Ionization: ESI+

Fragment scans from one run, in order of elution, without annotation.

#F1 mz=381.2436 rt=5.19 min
# mass/charge Height
98.9855 69
153.1249 48
231.0527 84
259.9580 96
284.9689 66
295.1273 60
295.1943 75
307.0787 105
333.0420 108
337.0523 96
344.2686 54
345.1555 66
365.2507 48
379.2166 111
381.2404 1000

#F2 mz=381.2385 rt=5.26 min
# mass/charge Height
164.0751 73
177.1196 55
197.0585 83
269.1373 90
279.0384 100
318.3359 69
319.0512 62
329.2004 66
332.0407 100
332.2167 55
337.9571 114
346.2031 97
364.2724 104
367.0226 62
369.0262 142
381.2418 1000

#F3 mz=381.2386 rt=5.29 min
# mass/charge Height
115.1175 838
120.0881 487
167.0250 757
169.1038 838
201.9769 460
295.1972 541
301.0020 946
327.1163 460
329.0685 784
331.2222 1000
331.9789 460
356.0338 514
358.9713 541
360.1131 514
363.2757 514

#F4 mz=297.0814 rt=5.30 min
# mass/charge Height
95.0568 186
139.0984 196
209.0151 175
225.0470 711
227.0202 247
237.1391 175
240.2907 217
243.0779 351
248.9879 660
257.2571 289
265.0254 196
271.0711 381
272.9926 258
274.0668 237
281.0510 1000
282.2811 186
283.0400 485
284.0270 227
285.0088 186
295.1434 175
295.1906 464
297.0804 381

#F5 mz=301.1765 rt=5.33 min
# mass/charge Height
86.0970 551
123.1023 530
124.1208 510
155.1438 469
194.0104 572
209.0113 388
211.0307 408
232.8921 388
241.1801 347
247.0848 327
250.9568 327
256.2618 469
258.2734 633
259.8128 449
269.2749 408
274.9343 673
282.3044 367
284.2951 775
285.1824 469
297.0947 327
299.1916 1000

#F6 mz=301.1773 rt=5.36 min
# mass/charge Height
83.0839 76
85.0635 79
99.0290 55
100.0731 88
113.0385 55
113.0940 49
115.9595 58
131.0010 101
157.0095 73
221.1958 91
230.9247 52
253.1080 73
255.0459 73
258.1641 119
276.9336 70
278.9809 79
284.2896 67
297.0905 180
299.1599 101
299.2202 58
301.1780 1000

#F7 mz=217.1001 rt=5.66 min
# mass/charge Height
165.0075 85
177.1176 115
178.9705 58
189.0766 71
193.0040 132
196.0979 88
199.1308 85
209.9594 92
217.1039 1000

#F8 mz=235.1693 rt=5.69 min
# mass/charge Height
179.1074 245
214.0878 76
214.1267 66
217.1003 56
231.9281 39
233.1165 33
235.1656 1000

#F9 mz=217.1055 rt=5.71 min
# mass/charge Height
166.0069 59
181.1191 103
183.0339 59
188.1280 109
195.0055 53
217.1031 1000

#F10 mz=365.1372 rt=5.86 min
# mass/charge Height
95.0171 65
143.0828 68
170.0320 57
185.0103 68
244.0419 89
293.1681 76
315.9886 57
335.2793 76
341.0174 57
345.1685 73
347.2145 43
363.2597 84
365.1353 1000

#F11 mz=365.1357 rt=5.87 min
# mass/charge Height
97.1016 151
99.0702 61
143.0083 61
155.0677 45
186.9860 61
195.1217 75
212.9098 59
244.0677 47
266.9672 67
277.0812 73
292.9731 59
301.2056 64
305.2063 61
340.0174 78
341.2407 89
365.1370 1000

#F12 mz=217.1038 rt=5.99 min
# mass/charge Height
95.0783 47
109.0625 53
133.9250 40
161.0902 55
186.1090 40
188.9890 45
192.0156 79
193.0035 123
194.9725 53
199.0643 59
199.1345 40
217.1056 1000
